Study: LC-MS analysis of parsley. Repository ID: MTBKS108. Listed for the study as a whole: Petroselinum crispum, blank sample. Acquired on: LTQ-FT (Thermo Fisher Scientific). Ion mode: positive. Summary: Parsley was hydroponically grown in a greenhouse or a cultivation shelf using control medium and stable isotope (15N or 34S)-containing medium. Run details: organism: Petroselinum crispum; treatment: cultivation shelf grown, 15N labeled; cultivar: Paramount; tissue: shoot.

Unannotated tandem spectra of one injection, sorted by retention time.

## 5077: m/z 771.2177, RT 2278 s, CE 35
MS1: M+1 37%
271.0746 100

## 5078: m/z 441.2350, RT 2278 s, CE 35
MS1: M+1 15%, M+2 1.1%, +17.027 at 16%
423.3897 100
405.2603 17
395.2568 18
392.4192 10
370.2116 12
333.3165 23
291.2402 9
279.0823 11
239.0554 24
203.0362 21

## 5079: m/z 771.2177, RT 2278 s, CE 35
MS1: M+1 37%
272.0976 9
271.1074 100

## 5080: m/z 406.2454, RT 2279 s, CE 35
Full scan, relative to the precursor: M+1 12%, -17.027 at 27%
392.1609 15
388.7249 52
387.9336 47
362.3303 32
361.0327 11
360.1901 14
349.2394 29
227.1861 52
209.0590 100
158.0235 10

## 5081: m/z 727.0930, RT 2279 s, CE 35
565.1026 18
547.1616 7
529.2275 1
479.1014 67
461.2652 2
425.2709 1
359.1923 7
317.1531 100
302.1858 2

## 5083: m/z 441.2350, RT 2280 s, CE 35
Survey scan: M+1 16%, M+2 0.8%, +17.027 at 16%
423.2414 54
405.2496 41
397.0396 17
379.1860 24
370.2388 25
367.7004 29
333.1880 100
323.2496 17
309.0262 27
203.0754 34

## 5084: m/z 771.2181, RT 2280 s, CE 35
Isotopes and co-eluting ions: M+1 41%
272.0848 6
271.0395 100

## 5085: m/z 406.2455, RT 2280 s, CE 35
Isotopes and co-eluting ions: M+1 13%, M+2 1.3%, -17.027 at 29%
397.3136 9
389.1282 11
388.2385 26
379.2523 11
365.0859 4
349.3645 15
226.9730 34
209.1403 100
198.9848 6
158.0180 7

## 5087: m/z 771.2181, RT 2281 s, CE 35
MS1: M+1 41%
273.1160 7
272.0718 65
271.0778 100

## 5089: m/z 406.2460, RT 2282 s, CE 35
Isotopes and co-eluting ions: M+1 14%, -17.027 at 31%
397.3441 8
388.4685 38
353.1912 15
349.1902 11
327.1030 7
228.1192 7
227.0564 29
209.1667 100
199.2125 7
167.0269 12

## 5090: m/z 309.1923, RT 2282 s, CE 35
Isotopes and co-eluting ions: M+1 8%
291.0744 100
281.2373 1
277.1694 1
273.1663 1
263.0988 21
247.1656 4
205.0306 4
177.0636 3
146.9386 1
129.0424 1

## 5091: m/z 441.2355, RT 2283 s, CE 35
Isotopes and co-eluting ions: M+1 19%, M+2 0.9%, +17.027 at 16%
425.2105 5
424.0482 100
406.1894 5
372.3459 5
367.9788 5
340.3172 7
298.1921 27
283.1951 7
194.1832 37
149.0783 14

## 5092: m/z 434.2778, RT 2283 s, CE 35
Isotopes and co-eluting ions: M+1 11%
425.2697 12
416.2356 15
415.2740 17
390.4416 14
360.8880 11
301.1841 13
227.0074 30
209.1043 100
186.0748 34
168.0413 21

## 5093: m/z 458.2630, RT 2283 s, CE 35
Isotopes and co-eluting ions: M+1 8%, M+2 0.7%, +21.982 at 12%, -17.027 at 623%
441.2852 12
440.3468 73
415.3979 26
414.2780 100
386.1657 15
362.4330 14
306.3588 22
290.3403 13
288.9843 22
210.0453 19

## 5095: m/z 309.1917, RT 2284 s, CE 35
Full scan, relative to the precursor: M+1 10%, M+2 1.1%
294.1963 1
291.0235 100
273.1903 1
262.9879 21
205.0851 2
177.1294 3
164.9480 2
146.9416 2

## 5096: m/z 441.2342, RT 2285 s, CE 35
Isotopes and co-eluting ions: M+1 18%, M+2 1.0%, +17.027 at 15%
424.1538 100
405.8780 5
394.2245 6
372.1524 6
340.1194 20
334.3507 5
315.3504 5
298.1176 19
194.1451 24
149.1285 5

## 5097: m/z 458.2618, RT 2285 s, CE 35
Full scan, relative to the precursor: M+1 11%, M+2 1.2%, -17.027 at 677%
441.1244 8
440.2184 100
421.3875 17
415.3433 15
414.3640 32
312.2477 7
310.2964 7
308.0813 5
174.9919 4
133.0960 6

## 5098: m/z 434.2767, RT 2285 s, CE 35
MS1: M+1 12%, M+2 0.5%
425.4328 8
416.1964 22
368.3714 23
301.1441 16
227.1669 43
209.1640 100
186.0973 24
175.0542 10
174.1642 7
173.0788 8

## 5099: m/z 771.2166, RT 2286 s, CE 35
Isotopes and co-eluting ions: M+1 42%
273.0543 7
272.0635 66
271.0934 100

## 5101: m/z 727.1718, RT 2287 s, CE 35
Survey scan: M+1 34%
565.0585 18
547.2263 6
529.1590 1
479.1111 69
461.2483 2
425.2789 1
383.2390 1
359.1741 8
317.1646 100
302.2357 2

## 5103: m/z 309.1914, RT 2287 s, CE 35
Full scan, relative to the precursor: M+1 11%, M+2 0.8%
291.1262 100
263.0491 23
247.1317 2
205.0619 2
179.1236 1
177.0497 4
165.1806 2
147.0180 2

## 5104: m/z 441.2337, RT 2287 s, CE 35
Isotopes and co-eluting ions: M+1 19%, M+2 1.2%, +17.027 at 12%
425.1791 4
424.1277 100
406.2252 5
398.3554 5
393.9646 7
372.2097 5
340.1661 11
298.0622 16
283.2563 6
194.1181 11

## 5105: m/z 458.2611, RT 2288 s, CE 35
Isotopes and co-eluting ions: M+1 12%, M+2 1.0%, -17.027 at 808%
453.3910 20
444.3455 37
441.3625 17
434.9772 18
414.2437 100
413.2985 47
412.4892 22
371.3058 16
326.9147 26
323.0610 28

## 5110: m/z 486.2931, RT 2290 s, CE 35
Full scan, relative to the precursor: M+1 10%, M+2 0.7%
468.2306 14
440.8533 46
356.0105 3
309.0346 100
295.0056 5
278.8777 9
238.2326 5
179.1120 3
164.1834 3
146.9395 67

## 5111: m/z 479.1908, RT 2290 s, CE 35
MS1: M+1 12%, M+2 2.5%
464.2419 3
461.2910 4
460.1673 3
449.3711 2
443.2461 2
435.2140 9
396.1788 2
347.1331 16
317.2084 100
249.1303 2

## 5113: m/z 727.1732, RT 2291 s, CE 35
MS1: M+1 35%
565.0499 18
547.2502 8
529.1913 1
479.1214 70
461.2360 2
425.2734 1
383.2729 1
359.1481 8
317.1638 100
302.1907 2

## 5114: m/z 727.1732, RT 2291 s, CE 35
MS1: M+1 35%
709.1205 1
565.0846 24
547.1923 8
529.2313 1
479.1230 77
461.2136 2
359.2062 8
317.1522 100
302.1567 2

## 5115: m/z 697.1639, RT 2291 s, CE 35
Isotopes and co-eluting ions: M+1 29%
679.2198 3
678.3253 1
535.0934 8
517.1799 2
449.0832 100
329.2650 2
287.0828 66

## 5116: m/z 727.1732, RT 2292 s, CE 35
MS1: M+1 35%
567.1968 12
566.0818 33
548.2966 12
481.1561 31
480.1118 88
479.1011 40
359.1679 9
319.1469 21
318.1812 89
317.1608 100

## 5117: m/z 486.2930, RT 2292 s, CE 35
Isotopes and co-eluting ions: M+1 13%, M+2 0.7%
469.1244 17
468.0712 27
450.4090 8
442.0735 7
440.9405 51
335.2855 9
308.9710 100
308.2466 34
278.8421 13
146.8972 57

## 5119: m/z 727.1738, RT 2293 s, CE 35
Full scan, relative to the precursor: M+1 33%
709.1653 1
565.0734 24
547.2332 9
529.2250 1
479.0980 77
461.2443 2
425.3090 1
359.2527 8
317.1660 100
302.2176 2

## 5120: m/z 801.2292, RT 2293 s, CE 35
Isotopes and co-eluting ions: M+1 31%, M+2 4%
301.1091 100
286.0761 8
258.1606 2

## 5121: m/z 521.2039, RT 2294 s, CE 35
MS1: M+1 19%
503.4641 7
464.5257 4
460.2847 4
455.2163 4
417.3994 4
381.3176 7
359.1944 12
345.3492 100
341.1345 6
273.1111 5

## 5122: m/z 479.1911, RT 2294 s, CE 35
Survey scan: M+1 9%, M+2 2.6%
461.1910 7
446.9458 2
435.3374 11
363.2520 1
349.6528 1
347.1717 14
342.3043 2
317.1302 100
303.2358 2
299.2174 3

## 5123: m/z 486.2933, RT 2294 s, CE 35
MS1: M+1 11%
469.5037 6
468.3248 27
451.3572 5
445.7878 5
440.8609 48
336.2307 7
324.3887 7
309.0720 100
308.3691 33
146.8646 54

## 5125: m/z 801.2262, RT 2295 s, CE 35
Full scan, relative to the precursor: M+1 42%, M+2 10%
301.1094 100
286.1208 9
258.1227 2

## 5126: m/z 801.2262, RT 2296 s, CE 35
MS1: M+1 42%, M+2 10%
302.1235 10
301.1310 100
286.0577 9
258.1740 2

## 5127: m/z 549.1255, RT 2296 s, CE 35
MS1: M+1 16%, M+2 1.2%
505.1788 3
463.1515 2
301.1332 100

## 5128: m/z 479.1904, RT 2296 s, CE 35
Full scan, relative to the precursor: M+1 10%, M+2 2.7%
461.3366 9
435.3442 7
373.1847 2
354.9540 2
347.1734 8
345.3480 3
342.3393 3
331.2205 2
317.1112 100
181.0521 2

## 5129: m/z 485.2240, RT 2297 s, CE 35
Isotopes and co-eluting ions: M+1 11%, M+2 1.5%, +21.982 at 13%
467.3172 100
453.2042 5
449.3351 14
441.1229 20
397.8051 5
381.2773 5
335.2395 62
285.2056 10
237.0317 18
145.0982 5

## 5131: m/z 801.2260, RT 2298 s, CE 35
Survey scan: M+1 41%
301.0899 100
286.1006 9
258.1483 2

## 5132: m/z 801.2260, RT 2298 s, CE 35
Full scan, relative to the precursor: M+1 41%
302.1436 9
301.1365 100
286.0931 9
258.0740 2

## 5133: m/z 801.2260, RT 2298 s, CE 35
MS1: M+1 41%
303.1173 14
302.1279 66
301.1331 100
288.1069 1
287.0893 6
286.0975 9
259.0784 1
258.1352 3

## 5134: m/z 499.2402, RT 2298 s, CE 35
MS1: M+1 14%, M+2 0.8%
481.3262 35
455.2386 35
398.9959 60
377.1035 61
337.2146 19
333.2124 13
319.2616 9
299.0226 32
277.0597 100
193.0522 10

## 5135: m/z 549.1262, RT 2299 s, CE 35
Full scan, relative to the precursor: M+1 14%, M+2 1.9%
531.2156 1
505.2152 3
463.1462 2
301.0868 100

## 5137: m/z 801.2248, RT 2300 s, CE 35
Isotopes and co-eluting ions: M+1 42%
302.1291 9
301.0830 100
286.1177 9
258.0618 2

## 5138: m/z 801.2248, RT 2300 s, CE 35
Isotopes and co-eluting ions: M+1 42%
303.1171 28
302.1293 73
301.1242 100
288.1386 3
287.1393 7
286.0790 9
268.0899 1
259.1017 1
258.0864 3

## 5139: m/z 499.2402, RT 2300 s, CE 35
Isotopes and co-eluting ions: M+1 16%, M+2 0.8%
481.4422 49
480.7633 23
455.4167 9
399.0357 75
377.0111 50
339.0435 11
320.7661 10
299.0446 37
277.0027 100
160.8079 9

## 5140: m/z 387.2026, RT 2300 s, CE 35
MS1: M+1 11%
369.2163 83
351.2165 5
343.2611 19
267.1062 22
225.1439 100
207.1596 30
189.0143 9
185.1370 11
177.1625 8
167.1294 5

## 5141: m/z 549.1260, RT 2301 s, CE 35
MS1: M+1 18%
505.1646 4
463.2067 2
301.1214 100

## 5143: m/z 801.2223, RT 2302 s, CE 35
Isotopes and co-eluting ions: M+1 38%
303.1257 24
302.1364 69
301.1482 100
288.1752 2
287.0755 6
286.0276 10
269.1291 1
259.1058 2
258.1469 2
230.0511 1

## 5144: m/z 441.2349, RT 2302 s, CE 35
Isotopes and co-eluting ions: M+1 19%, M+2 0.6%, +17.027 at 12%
432.3145 11
423.2272 100
405.2403 34
395.0675 18
381.0226 47
367.9519 37
308.9766 20
297.2618 8
152.9382 14
146.8839 26

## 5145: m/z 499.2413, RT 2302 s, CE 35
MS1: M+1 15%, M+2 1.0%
481.3545 39
480.4771 6
471.3435 7
455.3320 12
398.9742 61
376.9961 67
337.1824 7
323.1354 8
298.9594 24
277.0088 100

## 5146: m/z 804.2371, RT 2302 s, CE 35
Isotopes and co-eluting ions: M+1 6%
304.1182 5
303.1127 48
302.1503 77
301.1182 100
288.0632 4
287.0988 6
286.0593 10
259.1502 1
258.1046 2

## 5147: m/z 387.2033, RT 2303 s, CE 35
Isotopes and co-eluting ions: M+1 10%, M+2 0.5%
377.8558 3
369.1691 67
351.0444 5
343.3064 8
327.2015 4
267.1301 13
225.1192 100
207.0626 19
177.0345 4
166.9536 4

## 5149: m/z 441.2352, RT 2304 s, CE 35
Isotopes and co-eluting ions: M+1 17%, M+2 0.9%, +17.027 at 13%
432.4711 14
423.1661 100
405.2293 22
400.3330 13
397.3237 28
381.2170 21
375.2003 12
321.1657 13
279.0914 41
193.0357 21

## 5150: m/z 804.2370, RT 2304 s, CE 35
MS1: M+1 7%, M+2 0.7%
304.1188 11
303.1017 58
302.1390 83
301.1261 100
288.1103 5
287.0768 7
286.0714 9
260.1276 1
259.1987 2
258.1424 3

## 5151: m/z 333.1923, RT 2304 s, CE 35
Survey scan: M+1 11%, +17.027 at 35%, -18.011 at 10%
315.1728 100
297.0919 79
279.0969 56
261.0997 20
249.1096 7
243.1500 8
215.0977 4
162.8812 8
144.8986 9
135.1300 20

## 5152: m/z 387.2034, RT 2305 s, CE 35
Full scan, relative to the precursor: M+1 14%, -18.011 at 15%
369.1093 100
351.2101 10
343.2340 12
331.3151 4
327.1277 6
267.1113 25
225.0305 82
207.1341 14
189.1970 7
177.0149 4

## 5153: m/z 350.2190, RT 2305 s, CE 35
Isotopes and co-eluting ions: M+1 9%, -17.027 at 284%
333.1452 100
331.9857 56
314.8175 69
314.1881 9
288.3282 6
273.9883 6
250.1797 8
188.9860 16
152.9808 16
135.0034 6

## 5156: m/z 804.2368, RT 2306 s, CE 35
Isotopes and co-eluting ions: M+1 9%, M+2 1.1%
304.1774 12
303.0843 59
302.1500 88
301.1315 100
288.1974 5
287.1195 8
286.0733 10
259.1185 2
258.1069 3
230.1118 1

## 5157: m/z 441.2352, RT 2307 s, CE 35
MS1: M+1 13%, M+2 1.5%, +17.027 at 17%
423.3337 100
397.2956 29
381.2065 43
325.1453 11
320.8811 58
319.2542 21
308.7818 27
296.9498 9
279.2237 24
139.1602 7

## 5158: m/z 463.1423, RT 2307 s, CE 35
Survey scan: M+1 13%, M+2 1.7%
445.3285 5
427.2758 2
419.4057 4
373.1454 2
331.1908 1
301.0576 100
299.9496 1
214.1661 1
213.0659 3
210.9976 14

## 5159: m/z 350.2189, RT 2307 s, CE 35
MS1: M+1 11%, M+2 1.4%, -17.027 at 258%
340.8979 5
333.1960 100
332.1277 61
314.9060 41
314.2757 7
305.8654 5
303.9902 4
287.1856 4
189.0954 7
135.0944 16

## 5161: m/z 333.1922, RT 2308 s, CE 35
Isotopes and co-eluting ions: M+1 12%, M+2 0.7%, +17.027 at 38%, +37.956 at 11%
315.0814 100
297.0540 93
279.1746 52
261.1855 23
249.0986 5
243.2394 8
162.9346 8
144.9174 10
135.0441 18
127.0102 5

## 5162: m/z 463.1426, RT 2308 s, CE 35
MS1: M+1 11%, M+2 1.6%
445.2314 3
444.4021 2
419.3764 3
373.1472 3
301.1333 100
213.0067 3
210.9653 16

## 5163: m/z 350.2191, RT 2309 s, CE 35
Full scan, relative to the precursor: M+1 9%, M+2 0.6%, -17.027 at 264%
333.2826 100
332.2916 52
314.8351 42
314.1407 9
305.2454 4
287.1061 4
243.1638 9
189.1002 3
152.8378 13
134.9794 16

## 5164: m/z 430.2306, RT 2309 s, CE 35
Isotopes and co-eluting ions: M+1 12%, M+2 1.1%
421.2118 11
412.3397 52
411.3541 71
385.4298 15
384.2363 14
367.2972 15
329.1159 12
313.2531 100
163.8688 16
157.1889 11

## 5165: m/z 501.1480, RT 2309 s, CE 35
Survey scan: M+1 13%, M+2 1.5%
483.2005 47
371.0816 26
353.1114 93
309.1557 100
291.2820 18
277.0723 14
251.1125 17
193.0989 37
179.0745 19
161.0071 22

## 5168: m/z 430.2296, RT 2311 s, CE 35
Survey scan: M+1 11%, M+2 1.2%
420.7750 7
412.4186 29
411.3774 32
314.2397 10
313.2043 100
289.2343 5
280.9900 16
280.3204 7
250.8413 6
182.0985 11

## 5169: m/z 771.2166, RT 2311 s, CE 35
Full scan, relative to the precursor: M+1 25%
301.1018 100
286.0957 9
285.2498 1
271.1467 9
268.0053 3
258.1376 4
257.1004 2
230.1168 1
229.0452 4

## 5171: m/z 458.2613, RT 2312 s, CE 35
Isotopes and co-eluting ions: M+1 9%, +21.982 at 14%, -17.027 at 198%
451.3528 16
440.4193 29
414.2503 100
397.0458 30
376.3667 14
297.1871 20
289.0490 25
288.2001 18
287.1934 24
280.9881 88

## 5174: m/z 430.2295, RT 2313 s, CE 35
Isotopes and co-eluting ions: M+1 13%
412.3683 42
398.3423 7
393.6696 8
365.1804 7
314.2140 24
313.2579 100
280.9409 73
231.1422 6
199.2087 7
181.9881 9

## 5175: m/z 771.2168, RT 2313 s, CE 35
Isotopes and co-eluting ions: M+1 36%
301.1042 100
286.1438 10
271.1852 4
268.1238 2
258.0917 4
257.0907 2
230.1094 2
229.1204 3

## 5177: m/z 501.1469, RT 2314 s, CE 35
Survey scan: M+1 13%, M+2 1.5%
483.2663 29
371.1693 16
353.0774 100
309.1230 92
291.1273 14
277.0656 11
251.1424 14
193.1042 35
179.0233 14
161.0079 11

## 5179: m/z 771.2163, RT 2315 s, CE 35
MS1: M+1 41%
301.1042 100
286.1721 9
271.1551 2
268.1210 2
258.0833 5
257.0254 2
230.1476 2
229.0690 3

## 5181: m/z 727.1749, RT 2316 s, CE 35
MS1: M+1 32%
709.3276 2
565.2305 8
547.2315 2
479.1766 100
461.2302 1
359.1505 3
317.0710 69
302.1459 1

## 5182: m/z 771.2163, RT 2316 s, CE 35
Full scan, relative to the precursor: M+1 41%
302.1030 11
301.1088 100
286.1279 13
285.1658 1
271.1088 2
268.0763 3
258.0980 6
257.0696 3
230.1495 2
229.1415 3

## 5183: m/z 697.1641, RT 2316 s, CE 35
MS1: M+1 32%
679.2946 6
536.2256 12
535.0906 100
517.1793 2
450.0397 2
449.1340 12
431.3354 2
329.2437 5
288.1042 6
287.0820 79

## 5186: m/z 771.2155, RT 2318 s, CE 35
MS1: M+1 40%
302.1932 9
301.1121 100
286.1168 12
285.2854 2
271.1777 1
268.0758 3
258.0930 6
257.0769 3
230.1646 2
229.0900 3

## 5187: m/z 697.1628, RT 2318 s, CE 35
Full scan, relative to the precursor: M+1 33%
679.2150 5
565.2207 4
536.1877 9
535.0815 100
521.3398 7
449.0872 20
431.2029 4
329.1749 4
288.0676 6
287.0859 94

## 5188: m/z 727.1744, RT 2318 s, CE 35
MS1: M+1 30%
709.3336 2
595.0396 1
565.2072 11
547.3586 4
479.0670 100
461.2676 2
359.1934 4
317.0859 78
302.1843 2

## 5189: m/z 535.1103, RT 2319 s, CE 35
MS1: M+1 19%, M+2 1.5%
517.1181 2
449.1675 11
287.0689 100

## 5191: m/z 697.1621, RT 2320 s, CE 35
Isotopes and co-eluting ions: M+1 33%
679.2512 4
565.1118 2
536.2032 7
535.1254 100
521.3348 2
449.1949 11
431.1271 3
329.0580 3
288.2400 2
287.0893 64

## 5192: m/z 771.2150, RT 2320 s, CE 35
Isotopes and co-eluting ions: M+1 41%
302.1221 10
301.0966 100
286.1302 12
285.0945 1
271.1703 1
268.0758 2
258.1717 6
257.0766 3
230.1387 2
229.0584 4

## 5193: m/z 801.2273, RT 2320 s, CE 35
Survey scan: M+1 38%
301.0807 100
286.1974 8
258.1285 2

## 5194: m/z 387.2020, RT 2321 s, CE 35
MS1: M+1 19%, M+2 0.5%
370.4066 35
369.7699 54
369.1651 13
343.1786 8
317.3546 11
314.8473 9
307.0520 14
208.0061 100
207.0853 46
190.0690 9

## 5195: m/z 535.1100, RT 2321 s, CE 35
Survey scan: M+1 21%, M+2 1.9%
517.2083 2
449.0664 11
287.0587 100

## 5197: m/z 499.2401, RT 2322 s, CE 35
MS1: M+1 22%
481.1294 100
442.7603 14
437.2921 17
413.1352 13
399.0196 54
376.8318 27
339.0233 14
333.1158 13
323.1233 15
277.0252 48

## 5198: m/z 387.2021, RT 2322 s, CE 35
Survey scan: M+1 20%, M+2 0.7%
371.1587 19
370.1720 64
369.1282 19
368.0981 10
338.2776 10
226.1320 62
225.0529 10
208.1532 100
207.1369 95
190.1788 20

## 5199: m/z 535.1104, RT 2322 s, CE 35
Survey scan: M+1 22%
517.2670 3
449.1494 11
287.0917 100

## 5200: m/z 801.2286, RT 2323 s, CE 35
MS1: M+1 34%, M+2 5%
301.0929 100
286.0288 9
258.1440 2

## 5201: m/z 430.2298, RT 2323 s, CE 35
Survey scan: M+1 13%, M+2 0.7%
423.1396 63
415.4674 62
414.4343 100
413.1606 47
387.2030 93
373.3655 61
300.2886 39
265.0308 54
207.0961 79
154.9994 38

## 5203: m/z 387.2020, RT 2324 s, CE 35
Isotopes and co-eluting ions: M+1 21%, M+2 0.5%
369.2390 39
355.1109 2
340.8156 4
326.2864 2
316.1738 2
302.9594 2
300.9058 2
224.9590 25
207.0393 100
189.0480 11

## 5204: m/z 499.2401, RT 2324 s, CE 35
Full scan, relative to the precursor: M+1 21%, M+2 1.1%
481.1217 100
467.2931 14
463.4005 11
455.3098 32
409.3967 16
377.2130 12
352.6591 13
339.0270 26
321.0155 17
161.0008 18

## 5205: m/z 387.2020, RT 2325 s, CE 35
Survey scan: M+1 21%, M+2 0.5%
371.1549 18
370.2793 57
368.0583 13
299.2510 12
260.3033 10
226.0666 25
208.1186 100
206.9331 47
189.8864 9
142.9966 8

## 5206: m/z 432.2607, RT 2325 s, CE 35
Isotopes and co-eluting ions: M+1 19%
414.2112 37
413.4632 28
397.1512 20
388.2746 30
386.9029 100
368.7541 20
354.1276 22
269.3022 29
224.8513 71
207.1929 75

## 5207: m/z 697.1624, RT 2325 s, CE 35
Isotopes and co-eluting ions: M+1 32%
680.3476 34
671.4782 36
655.3201 36
537.0772 24
536.2669 100
535.2684 35
523.6594 49
467.4727 29
451.4891 23
288.1725 53

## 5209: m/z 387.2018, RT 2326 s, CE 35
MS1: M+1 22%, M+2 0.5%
369.2048 32
343.1014 6
341.1897 4
224.8803 34
207.0666 100
189.1490 7
165.0491 3
161.1528 3
148.9881 6
135.1449 2

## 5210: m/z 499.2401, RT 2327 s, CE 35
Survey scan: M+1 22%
489.7375 43
481.2798 100
480.2077 18
466.4582 21
455.3902 68
454.4805 29
407.1839 15
319.0787 24
289.1148 40
160.9342 35

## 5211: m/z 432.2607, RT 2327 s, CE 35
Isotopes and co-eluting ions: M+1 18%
415.3632 11
414.4041 25
405.2380 12
396.0208 12
386.9187 100
373.4357 12
369.2527 12
365.8664 17
224.9717 44
207.1595 70

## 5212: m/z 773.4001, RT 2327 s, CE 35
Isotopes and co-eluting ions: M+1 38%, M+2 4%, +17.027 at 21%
755.3349 7
651.4388 4
611.3035 7
303.2000 50
302.1434 68
301.0532 100
287.2989 4
286.2329 14
258.1475 7
230.0664 9

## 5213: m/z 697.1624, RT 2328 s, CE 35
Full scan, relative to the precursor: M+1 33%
690.0380 25
681.4125 100
637.4786 25
540.4664 24
537.1817 90
433.1300 46
432.2726 24
289.0352 55
288.1156 47
287.2697 38

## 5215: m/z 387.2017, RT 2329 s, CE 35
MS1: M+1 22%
369.0264 55
367.7733 9
343.2020 7
303.1795 3
224.9406 28
224.2294 3
207.1000 100
189.1760 8
161.1409 6
148.9937 7

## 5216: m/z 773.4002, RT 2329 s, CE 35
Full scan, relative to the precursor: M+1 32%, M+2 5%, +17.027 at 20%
755.4057 14
641.3369 10
303.2118 67
302.1320 82
301.1178 100
287.0963 7
286.0632 36
271.1085 5
259.1766 12
258.1432 9

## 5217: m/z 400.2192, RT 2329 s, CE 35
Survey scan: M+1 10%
383.0747 48
382.1800 30
381.4440 20
377.4526 13
373.4254 35
368.8443 12
355.2306 19
295.0259 100
251.0207 27
149.9851 13

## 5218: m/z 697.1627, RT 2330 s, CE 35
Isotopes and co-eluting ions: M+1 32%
683.4022 27
681.2841 63
655.4040 26
537.3205 58
536.1796 62
523.4091 37
475.2876 34
289.1769 27
288.1625 100
287.2070 71

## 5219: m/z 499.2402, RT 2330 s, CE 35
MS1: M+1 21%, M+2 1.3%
483.4481 27
482.3661 100
454.4043 14
435.5284 29
409.8255 12
380.3341 24
374.8245 21
352.8409 22
192.9545 22
159.1171 14

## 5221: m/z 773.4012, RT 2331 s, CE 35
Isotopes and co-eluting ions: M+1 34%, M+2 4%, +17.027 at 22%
755.0682 17
715.3457 16
303.1651 54
302.1348 77
301.1108 100
286.2142 15
271.9905 7
271.1675 13
259.0818 8
258.1237 6

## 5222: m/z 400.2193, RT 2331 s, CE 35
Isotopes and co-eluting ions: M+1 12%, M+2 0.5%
383.1017 13
382.3831 100
381.2982 17
373.8488 15
319.1091 21
313.9260 16
294.9799 62
268.0933 12
258.8093 18
250.8268 32

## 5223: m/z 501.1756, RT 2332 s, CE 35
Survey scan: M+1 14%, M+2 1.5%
483.3010 100
482.4648 19
465.3497 15
381.1950 35
377.2655 9
353.1522 10
337.1028 26
309.1696 19
205.1326 9
162.9671 24

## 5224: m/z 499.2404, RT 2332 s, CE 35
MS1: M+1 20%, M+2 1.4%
491.4388 9
482.2614 100
473.4468 9
464.4080 7
456.4343 8
451.1830 11
441.5100 11
413.8875 15
351.2015 7
143.8967 9

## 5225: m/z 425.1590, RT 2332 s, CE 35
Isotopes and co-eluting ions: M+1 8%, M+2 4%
415.4801 16
407.1641 100
406.0790 15
394.3333 10
389.2057 11
381.1126 10
364.8794 12
358.1573 9
321.1595 13
303.3477 10

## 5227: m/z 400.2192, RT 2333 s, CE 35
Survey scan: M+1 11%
382.8596 56
381.9245 33
368.9837 4
354.3123 7
294.9790 100
294.2785 11
258.7746 29
251.0240 19
220.8686 11
114.8950 4

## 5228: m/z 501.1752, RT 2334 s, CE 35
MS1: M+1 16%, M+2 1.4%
483.3543 100
482.5303 13
465.2768 9
381.1270 42
377.1779 11
339.4214 8
337.1375 15
309.1987 7
163.0609 18
145.0419 11

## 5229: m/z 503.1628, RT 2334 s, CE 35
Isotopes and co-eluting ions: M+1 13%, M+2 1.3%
485.2463 7
484.2431 5
371.3288 1
351.0898 1
341.2220 2
311.1735 100
310.1713 7
235.0974 1
193.0476 2
180.9848 7

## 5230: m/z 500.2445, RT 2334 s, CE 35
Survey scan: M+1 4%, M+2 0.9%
490.7352 15
482.2462 100
439.5298 10
434.1421 11
416.8658 12
413.1070 12
368.9843 27
338.2337 10
290.2216 12
143.8985 22

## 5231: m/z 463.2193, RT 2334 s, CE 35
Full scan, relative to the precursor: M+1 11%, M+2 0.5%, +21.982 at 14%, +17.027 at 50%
454.8037 2
445.1932 11
427.0513 2
419.2834 100
400.9923 2
398.8300 2
388.2993 2
386.7379 2
331.2539 2
301.0950 62
